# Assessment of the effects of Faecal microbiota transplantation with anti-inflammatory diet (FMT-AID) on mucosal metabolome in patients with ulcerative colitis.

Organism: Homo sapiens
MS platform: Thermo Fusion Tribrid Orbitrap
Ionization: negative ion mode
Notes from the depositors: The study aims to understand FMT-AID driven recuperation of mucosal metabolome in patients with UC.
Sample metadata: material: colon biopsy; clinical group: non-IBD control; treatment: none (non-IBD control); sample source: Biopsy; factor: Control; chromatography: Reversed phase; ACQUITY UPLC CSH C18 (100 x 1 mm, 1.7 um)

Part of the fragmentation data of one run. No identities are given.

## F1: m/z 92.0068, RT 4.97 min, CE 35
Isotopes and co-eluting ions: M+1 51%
57.6357:98
61.0391:92
64.3695:100
65.4470:84

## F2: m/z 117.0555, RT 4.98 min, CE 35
73.0292:7
99.9255:100

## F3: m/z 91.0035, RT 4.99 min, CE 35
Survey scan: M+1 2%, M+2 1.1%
57.3178:95
65.7444:85
73.9290:90
78.0938:100

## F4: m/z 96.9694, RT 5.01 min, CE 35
78.9587:20
79.9570:100

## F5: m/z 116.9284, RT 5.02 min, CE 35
73.0291:7
99.9255:100
116.9282:88

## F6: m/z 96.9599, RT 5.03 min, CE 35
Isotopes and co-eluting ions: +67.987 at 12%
78.9587:9
79.9570:47
96.9598:100

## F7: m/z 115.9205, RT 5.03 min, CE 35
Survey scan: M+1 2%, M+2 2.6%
71.0198:6
74.0243:7
97.9312:11
99.9254:100
113.1431:6
115.9203:74

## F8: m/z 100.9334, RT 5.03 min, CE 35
57.0343:52
89.8897:48
100.9333:100

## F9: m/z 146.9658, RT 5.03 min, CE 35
61.9880:100

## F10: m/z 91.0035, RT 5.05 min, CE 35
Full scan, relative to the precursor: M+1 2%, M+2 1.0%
54.4345:85
57.0313:94
58.0501:89
72.5539:100
74.1335:83

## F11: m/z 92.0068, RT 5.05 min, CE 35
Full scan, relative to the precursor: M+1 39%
50.4145:76
56.5297:81
58.8910:77
63.9621:100
74.5246:93
75.2939:89
82.2580:91

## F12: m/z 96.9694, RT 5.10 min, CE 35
78.9587:22
79.9570:100

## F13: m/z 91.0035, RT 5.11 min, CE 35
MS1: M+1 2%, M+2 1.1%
52.2862:95
52.8031:83
55.9441:90
66.6670:100
70.6308:91
73.9980:92
75.2370:91
76.6903:97
77.4929:88
78.2249:83
78.7101:81
81.9461:85

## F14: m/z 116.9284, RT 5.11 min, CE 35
73.0291:8
99.9254:100
116.9282:81

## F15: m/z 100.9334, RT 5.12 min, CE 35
57.0343:64
83.9306:71
91.8728:42
100.9334:100

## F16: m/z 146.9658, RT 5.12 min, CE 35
61.9880:100

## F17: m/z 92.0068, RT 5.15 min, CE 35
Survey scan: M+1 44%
53.0781:100
53.6454:93
63.5705:86
78.3728:91

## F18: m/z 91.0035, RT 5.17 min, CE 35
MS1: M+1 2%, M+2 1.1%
64.0445:100
68.0275:80
69.0132:74
82.1029:79

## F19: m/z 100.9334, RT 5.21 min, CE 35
57.0343:74
57.9854:60
67.9945:61
83.9307:65
100.9334:100

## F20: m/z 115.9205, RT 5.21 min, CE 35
72.0595:6
97.9309:12
99.9255:100
115.9204:72

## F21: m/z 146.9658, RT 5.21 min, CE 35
61.9880:100

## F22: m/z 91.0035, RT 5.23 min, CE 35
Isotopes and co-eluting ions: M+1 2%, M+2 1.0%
69.1871:92
73.9284:100

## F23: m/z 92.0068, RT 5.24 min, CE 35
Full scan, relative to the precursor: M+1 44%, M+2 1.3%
50.2552:90
52.3849:88
53.6014:99
63.3202:89
70.7027:87
81.6492:98
84.7009:100

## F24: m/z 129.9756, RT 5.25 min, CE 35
61.9880:100
88.0401:11

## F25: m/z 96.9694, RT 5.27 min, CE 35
78.9587:19
79.9570:100

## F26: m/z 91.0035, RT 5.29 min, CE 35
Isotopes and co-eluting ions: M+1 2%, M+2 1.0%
50.1941:94
58.7956:88
64.2865:96
78.0198:77
81.2503:86
82.2510:100
82.9498:86

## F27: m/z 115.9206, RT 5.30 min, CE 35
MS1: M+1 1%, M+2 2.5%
59.0032:7
83.9308:8
96.0391:8
97.9309:11
99.9254:100
115.9205:95

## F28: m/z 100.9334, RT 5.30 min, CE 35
52.2334:76
54.5311:79
71.3403:82
81.7226:86
83.9306:91
100.9333:100

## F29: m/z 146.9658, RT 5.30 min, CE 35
61.9880:100

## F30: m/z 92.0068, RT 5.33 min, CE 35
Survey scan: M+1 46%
54.5060:80
56.7707:91
57.5885:99
59.8840:94
61.3669:84
69.8230:82
70.6510:90
74.2169:100
81.8357:89

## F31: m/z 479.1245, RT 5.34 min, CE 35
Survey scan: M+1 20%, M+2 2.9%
52.9766:28
74.0245:37
96.9599:31
100.0038:54
128.0348:53
169.0615:38
206.0277:55
208.0439:100
304.0585:31
384.4233:32
402.4834:28
426.3839:29

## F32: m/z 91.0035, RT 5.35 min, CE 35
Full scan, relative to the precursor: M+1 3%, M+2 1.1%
51.7887:95
56.1906:90
60.3614:100
80.4620:100

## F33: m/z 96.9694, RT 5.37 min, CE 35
78.9587:20
79.9570:100

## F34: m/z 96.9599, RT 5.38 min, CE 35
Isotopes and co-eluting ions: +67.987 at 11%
78.9587:10
79.9570:48
96.9598:100

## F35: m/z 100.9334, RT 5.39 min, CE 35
57.0343:94
71.0905:74
100.9332:100

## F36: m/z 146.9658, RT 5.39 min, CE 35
61.9880:100

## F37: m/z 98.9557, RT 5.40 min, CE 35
81.9528:50
86.0839:6
98.9555:100

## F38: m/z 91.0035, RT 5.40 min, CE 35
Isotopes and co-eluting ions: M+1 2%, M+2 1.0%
64.9475:100
67.9250:86
70.1020:86
86.0334:96

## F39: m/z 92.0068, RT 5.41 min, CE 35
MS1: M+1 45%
52.1682:100
67.9953:83
69.3204:72
78.3899:78

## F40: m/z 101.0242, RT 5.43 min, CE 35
54.5159:100
64.7015:81
92.9998:87
